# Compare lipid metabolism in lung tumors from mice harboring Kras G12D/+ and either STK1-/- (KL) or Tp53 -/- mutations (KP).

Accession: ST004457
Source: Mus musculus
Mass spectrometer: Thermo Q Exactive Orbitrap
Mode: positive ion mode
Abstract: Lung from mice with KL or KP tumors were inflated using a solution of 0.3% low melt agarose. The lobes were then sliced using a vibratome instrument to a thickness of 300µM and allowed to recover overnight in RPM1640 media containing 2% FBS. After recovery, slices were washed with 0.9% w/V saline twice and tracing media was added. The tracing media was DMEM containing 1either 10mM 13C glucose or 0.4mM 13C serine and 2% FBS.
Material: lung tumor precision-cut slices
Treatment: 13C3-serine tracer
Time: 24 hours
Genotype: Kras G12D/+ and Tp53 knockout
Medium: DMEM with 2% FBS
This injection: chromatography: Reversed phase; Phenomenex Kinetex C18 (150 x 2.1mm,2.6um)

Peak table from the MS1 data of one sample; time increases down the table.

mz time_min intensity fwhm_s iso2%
339.157 6.29 7.2e5 6 -
298.347 6.29 6.9e6 8 2
301.141 6.29 3.6e6 6 -
546.282 6.29 1.5e6 6 12
570.282 6.29 8.9e5 6 14
522.282 6.29 7.3e5 5 -
279.159 6.30 5.9e6 6 -
490.290 6.30 1.4e6 5 -
281.247 6.30 9.8e5 16 -
273.185 6.31 3.7e6 6 -
332.279 6.31 1.0e6 5 -
305.247 6.31 7.1e5 7 -
339.289 6.32 1.6e6 6 -
371.334 6.32 1.3e6 4 -
674.504 6.33 1.6e6 5 7
406.308 6.34 8.0e5 6 -
455.384 6.35 1.1e6 6 -
335.279 6.36 2.1e6 6 -
352.306 6.36 1.3e6 6 -
630.478 6.37 2.4e6 6 8
509.287 6.37 1.7e6 5 -
557.287 6.37 1.6e6 5 5
491.276 6.37 1.6e6 5 -
579.269 6.37 1.0e6 5 -
531.269 6.37 9.2e5 5 -
539.276 6.38 1.9e6 5 5
515.277 6.38 7.9e5 5 -
393.308 6.39 7.0e6 6 4
340.284 6.39 1.5e6 13 -
349.180 6.39 9.4e5 7 -
530.287 6.40 9.2e5 5 -
322.274 6.40 7.1e5 14 -
348.289 6.41 7.6e6 6 3
443.359 6.41 1.2e6 6 -
400.305 6.41 8.6e5 18 -
406.292 6.42 1.8e6 7 -
586.452 6.43 3.8e6 5 6
291.253 6.43 2.4e6 6 -
542.324 6.45 9.4e5 5 -
390.297 6.46 1.9e6 10 -
299.305 6.46 1.1e6 9 -
369.319 6.47 1.7e6 11 -
356.315 6.47 1.2e6 10 -
355.284 6.47 7.6e5 32 -
338.305 6.48 9.5e5 9 -
506.264 6.48 7.9e5 4 -
427.364 6.48 7.4e5 9 -
573.303 6.49 4.9e6 5 6
542.426 6.49 4.5e6 5 5
595.285 6.49 2.9e6 6 5
443.339 6.49 9.1e5 5 33
336.326 6.51 3.3e6 5 -
431.395 6.51 1.6e6 6 -
394.329 6.52 8.3e6 5 -
276.289 6.52 2.1e6 5 -
635.496 6.52 1.2e6 35 -
356.246 6.52 1.0e6 5 -
501.292 6.53 7.3e5 6 -
498.282 6.55 1.0e6 6 17
498.399 6.56 4.5e6 5 3
426.261 6.56 1.2e6 5 -
280.263 6.57 9.6e5 11 -
298.274 6.58 1.4e6 12 -
517.309 6.58 7.0e5 5 -
542.324 6.59 2.6e6 5 5
584.473 6.61 1.0e6 5 -
303.289 6.62 3.8e6 5 -
449.266 6.62 2.7e6 5 -
507.269 6.62 2.6e6 5 4
320.316 6.62 2.4e6 5 -
383.246 6.62 2.4e6 5 4
408.287 6.62 1.5e6 20 -
405.228 6.62 1.0e6 5 -
400.272 6.62 9.3e5 5 -
518.324 6.62 9.0e5 8 -
353.324 6.63 5.7e6 17 -
467.276 6.63 5.5e6 5 4
485.287 6.63 5.0e6 5 3
429.379 6.63 4.7e6 20 3
313.273 6.63 4.2e6 6 -
454.373 6.63 3.8e6 5 4
540.447 6.63 2.2e6 5 5
595.504 6.63 9.4e5 13 -
258.206 6.63 1.2e6 6 -
590.426 6.63 9.4e5 6 -
372.337 6.63 7.2e5 10 -
496.420 6.64 3.5e6 5 4
576.377 6.64 1.3e6 5 -
308.294 6.64 7.9e5 13 -
364.342 6.65 4.7e6 5 -
347.315 6.65 4.2e6 5 -
452.394 6.65 3.6e6 5 4
444.299 6.65 3.5e6 5 5
532.351 6.65 3.2e6 5 4
449.254 6.65 1.4e6 5 -
469.399 6.65 8.1e5 5 -
488.325 6.66 4.7e6 5 4
408.368 6.66 3.6e6 5 -
339.289 6.66 1.8e6 7 -
391.341 6.66 1.7e6 5 -
493.280 6.66 9.1e5 4 -
262.193 6.66 8.2e5 5 -
386.326 6.67 2.8e6 6 -
268.263 6.67 1.3e6 7 -
351.298 6.67 8.6e5 6 -
500.276 6.68 2.0e6 5 5
621.300 6.68 8.1e5 5 -
581.308 6.69 2.8e6 6 6
335.294 6.69 2.4e6 18 -
599.319 6.69 1.4e6 5 -
334.310 6.70 3.5e6 11 -
487.355 6.70 3.1e6 5 -
482.324 6.70 2.5e6 6 -
599.499 6.70 8.2e5 11 -
597.483 6.70 9.0e5 13 -
410.347 6.71 2.6e6 5 -
403.232 6.72 2.8e6 5 -
546.399 6.72 1.1e6 6 -
524.298 6.73 5.4e6 6 8
431.395 6.73 2.5e6 6 -
329.159 6.73 1.4e6 5 -
546.280 6.73 7.2e5 7 -
324.289 6.74 3.7e6 13 -
336.326 6.74 2.0e6 5 -
517.329 6.74 9.1e5 6 -
552.462 6.74 9.0e5 7 -
410.303 6.74 8.4e5 6 -
442.352 6.75 3.6e6 6 -
397.331 6.75 9.8e5 13 -
272.258 6.76 8.4e5 5 -
666.434 6.76 1.5e6 6 -
532.280 6.76 7.7e5 7 -
406.293 6.77 2.1e6 7 -
443.357 6.77 1.0e6 8 -
452.277 6.78 4.4e6 7 6
349.293 6.78 3.5e6 5 -
502.373 6.78 1.1e6 6 -
366.321 6.79 1.3e6 5 -
445.308 6.79 1.2e6 5 -
511.303 6.81 1.6e6 5 -
493.292 6.81 1.6e6 5 -
533.284 6.82 8.6e5 5 -
559.324 6.83 2.8e6 5 5
312.289 6.83 1.3e6 13 -
471.379 6.83 7.6e5 5 -
542.321 6.84 4.7e6 5 -
332.321 6.84 1.8e6 7 -
472.342 6.84 9.0e5 5 -
600.467 6.84 7.8e5 5 -
313.321 6.85 3.1e6 13 -
590.321 6.86 1.0e6 6 -
574.339 6.87 5.8e6 5 5
566.321 6.87 2.7e6 6 -
592.350 6.87 2.6e6 5 7
404.292 6.87 1.2e6 13 -
454.329 6.87 1.0e6 5 -
614.332 6.88 1.7e6 5 -
433.326 6.88 8.0e5 6 -
458.347 6.88 7.3e5 7 -
509.337 6.89 2.5e6 6 -
504.306 6.89 1.1e6 5 -
305.268 6.90 1.8e6 6 -
486.349 6.90 8.0e5 5 -
613.515 6.90 1.7e6 10 8
517.329 6.91 6.8e6 6 4
556.441 6.91 1.1e6 5 6
539.311 6.91 9.9e5 6 -
409.378 6.91 8.9e5 5 -
478.293 6.93 7.5e6 5 5
500.275 6.93 1.0e6 5 -
412.342 6.93 9.6e5 7 -
328.284 6.94 7.3e5 9 -
526.292 6.95 6.8e6 5 8
524.274 6.96 2.3e6 5 -
348.274 6.96 1.3e6 5 -
548.274 6.96 9.5e5 5 -
361.273 6.96 8.1e5 5 -
611.499 6.97 2.4e6 9 -
410.266 6.97 1.2e6 5 -
633.481 6.97 1.2e6 9 -
467.290 6.97 8.6e5 4 -
445.308 6.97 6.6e6 5 3
311.294 6.97 3.0e6 6 -
566.477 6.97 2.0e6 7 5
606.470 6.97 1.4e6 6 7
310.310 6.98 1.2e6 10 -
261.242 6.99 1.0e6 5 -
326.378 7.00 7.3e6 9 3
486.323 7.00 4.6e6 5 -
406.308 7.00 2.9e6 8 27
512.416 7.00 1.6e6 6 7
526.315 7.00 1.5e6 5 -
471.379 7.00 1.3e6 5 -
504.334 7.01 4.4e6 5 5
590.321 7.01 3.4e6 6 -
468.313 7.01 1.8e6 5 -
332.320 7.02 2.2e6 5 6
558.295 7.02 9.7e5 6 -
468.368 7.02 7.5e5 7 -
453.368 7.02 7.3e5 14 -
